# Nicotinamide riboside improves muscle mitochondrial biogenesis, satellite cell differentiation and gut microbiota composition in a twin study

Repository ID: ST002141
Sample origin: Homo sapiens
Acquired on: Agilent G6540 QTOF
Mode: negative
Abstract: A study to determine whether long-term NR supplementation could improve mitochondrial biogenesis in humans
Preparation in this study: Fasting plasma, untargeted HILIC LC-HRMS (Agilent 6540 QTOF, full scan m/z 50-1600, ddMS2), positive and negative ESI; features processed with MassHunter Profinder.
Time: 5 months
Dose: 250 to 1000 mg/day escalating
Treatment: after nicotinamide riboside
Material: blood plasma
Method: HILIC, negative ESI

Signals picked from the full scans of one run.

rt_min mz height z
11.41 965.006 8.0e2 -
11.42 480.996 1.2e3 -
11.42 877.005 1.0e3 -
11.42 520.992 9.9e2 -
11.42 366.992 9.7e2 -
11.42 246.999 9.0e2 -
11.42 785.001 8.6e2 -
11.42 997.003 8.2e2 -
11.43 518.991 1.2e3 -
11.43 706.994 1.1e3 -
11.43 284.992 1.0e3 -
11.43 789.002 1.0e3 -
11.43 330.998 9.6e2 -
11.43 240.990 8.8e2 -
11.43 404.991 8.5e2 -
11.43 654.996 8.1e2 -
11.43 856.997 7.9e2 -
11.44 558.996 1.3e3 -
11.44 416.995 1.2e3 -
11.44 502.992 1.2e3 -
11.44 322.992 1.1e3 -
11.44 588.996 1.0e3 -
11.44 298.996 9.7e2 -
11.44 744.993 9.3e2 -
11.44 622.994 8.7e2 -
11.45 747.006 1.1e3 -
11.45 658.995 9.4e2 -
11.46 819.003 9.8e2 -
11.46 312.995 9.6e2 -
11.46 787.009 9.2e2 -
11.46 328.999 8.7e2 -
11.47 418.997 1.1e3 -
11.47 737.004 1.1e3 -
11.47 875.006 1.0e3 -
11.47 867.009 9.6e2 -
11.47 733.002 9.4e2 -
11.47 851.002 9.0e2 -
11.47 785.011 8.6e2 -
11.47 931.007 8.6e2 -
11.47 865.004 8.5e2 -
11.47 911.000 8.2e2 -
11.48 575.004 9.2e2 -
11.48 979.008 8.5e2 -
11.48 847.012 8.4e2 -
11.48 806.997 8.2e2 -
11.49 539.000 1.2e3 -
11.49 362.992 1.2e3 -
11.49 254.991 1.1e3 -
11.49 681.000 1.1e3 -
11.49 542.994 1.1e3 -
11.49 709.002 9.7e2 -
11.50 386.991 1.3e3 -
11.50 259.000 1.2e3 -
11.50 739.002 1.1e3 -
11.50 262.994 1.0e3 -
11.50 805.005 9.7e2 -
11.50 765.004 9.5e2 -
11.51 638.992 1.1e3 -
11.51 697.001 1.1e3 -
11.51 250.992 8.4e2 -
11.51 857.007 8.0e2 -
11.52 536.994 1.2e3 -
11.52 689.002 1.2e3 -
11.52 693.004 1.1e3 -
11.52 707.004 1.1e3 -
11.52 348.997 1.0e3 -
11.52 260.994 8.3e2 -
11.52 993.005 8.0e2 -
11.52 238.998 7.9e2 -
11.53 643.000 1.2e3 -
11.53 502.996 1.2e3 -
11.53 581.003 1.2e3 -
11.53 476.992 1.1e3 -
11.53 364.993 9.6e2 -
11.53 983.009 9.1e2 -
11.53 813.003 9.0e2 -
11.53 168.991 9.0e2 -
11.53 961.007 8.5e2 -
11.54 600.999 1.2e3 -
11.54 420.998 1.2e3 -
11.54 414.993 1.1e3 -
11.54 352.988 1.1e3 -
11.54 821.008 1.0e3 -
11.54 870.998 9.5e2 -
11.54 176.999 8.2e2 -
11.55 595.001 1.2e3 -
11.55 602.994 1.1e3 -
11.55 779.001 1.1e3 -
11.55 521.001 1.0e3 -
11.55 881.009 9.7e2 -
11.55 543.000 9.2e2 -
11.55 905.007 8.9e2 -
11.55 911.008 8.6e2 -
11.56 428.997 1.2e3 -
11.56 286.991 1.1e3 -
11.56 929.009 8.8e2 -
11.56 873.005 8.6e2 -
11.57 743.004 1.1e3 -
11.57 330.990 1.0e3 -
11.57 240.993 8.8e2 -
11.58 538.994 1.2e3 -
11.58 562.999 1.2e3 -
11.58 625.002 1.1e3 -
11.58 673.005 9.8e2 -
11.58 893.006 9.5e2 -
11.58 364.998 9.5e2 -
11.59 508.992 1.2e3 -
11.59 478.994 1.1e3 -
11.59 746.988 8.3e2 -
11.60 576.999 1.3e3 -
11.60 739.010 9.4e2 -
11.60 717.001 9.1e2 -
11.61 444.990 1.1e3 -
11.61 640.998 1.1e3 -
11.61 725.001 1.0e3 -
11.61 817.012 8.9e2 -
11.61 869.011 8.9e2 -
11.62 404.997 1.2e3 -
11.62 246.983 1.2e3 -
11.62 761.001 1.1e3 -
11.62 661.008 1.0e3 -
11.63 380.995 1.2e3 -
11.63 559.001 1.1e3 -
11.63 606.998 1.0e3 -
11.63 733.014 9.8e2 -
11.63 823.006 9.4e2 -
11.63 921.004 8.3e2 -
11.63 901.008 8.1e2 -
11.63 973.014 8.0e2 -
11.64 626.999 1.1e3 -
11.64 392.992 1.1e3 -
11.64 745.002 1.0e3 -
11.64 818.998 9.7e2 -
11.64 831.004 9.7e2 -
11.64 274.993 9.6e2 -
11.64 909.013 9.1e2 -
11.65 256.988 1.3e3 -
11.65 737.000 9.9e2 -
11.65 246.998 9.8e2 -
11.65 694.998 9.8e2 -
11.65 839.003 9.1e2 -
11.65 845.009 8.5e2 -
11.66 538.997 1.2e3 -
11.66 403.000 1.2e3 -
11.66 553.003 1.2e3 -
11.66 709.005 1.1e3 -
11.66 574.997 1.1e3 -
11.66 278.991 8.7e2 -
11.66 991.008 8.4e2 -
11.66 875.014 8.3e2 -
11.67 480.993 1.3e3 -
11.67 757.003 9.3e2 -
11.67 821.002 9.0e2 -
11.67 945.009 8.7e2 -
11.67 951.013 8.6e2 -
11.68 577.004 1.2e3 -
11.68 494.996 1.1e3 -
11.68 674.999 1.1e3 -
11.68 657.000 1.1e3 -
11.68 755.005 1.1e3 -
11.68 703.008 9.9e2 -
11.68 797.014 8.1e2 1
11.69 338.997 1.3e3 -
11.69 584.998 1.3e3 -
11.69 348.994 1.2e3 -
11.69 589.000 1.2e3 -
11.69 242.990 1.0e3 -
11.69 610.995 9.9e2 -
11.69 827.005 9.1e2 -
11.69 943.007 8.0e2 -
11.70 342.996 1.2e3 -
11.70 629.001 1.2e3 -
11.70 651.001 1.1e3 -
11.70 713.009 1.1e3 -
11.70 312.991 1.1e3 -
11.70 398.995 1.1e3 -
11.70 570.998 1.1e3 -
11.70 240.991 1.0e3 -
11.70 92.007 8.7e2 -
11.71 672.998 1.2e3 -
11.71 677.002 1.2e3 -
11.71 646.999 1.2e3 -
11.71 659.000 1.1e3 -
11.71 510.994 1.1e3 -
11.71 252.991 8.8e2 -
11.71 234.985 8.6e2 -
11.71 899.007 8.1e2 -
11.72 436.995 1.2e3 -
11.72 638.999 1.1e3 -
11.72 661.001 1.0e3 -
11.72 871.004 8.9e2 -
11.73 428.992 1.3e3 -
11.73 809.006 1.1e3 -
11.73 747.000 1.1e3 -
11.73 644.995 1.0e3 -
11.73 793.004 9.8e2 -
11.73 320.995 8.7e2 -
11.73 119.036 8.3e2 -
11.73 955.012 8.1e2 -
11.74 492.999 1.2e3 -
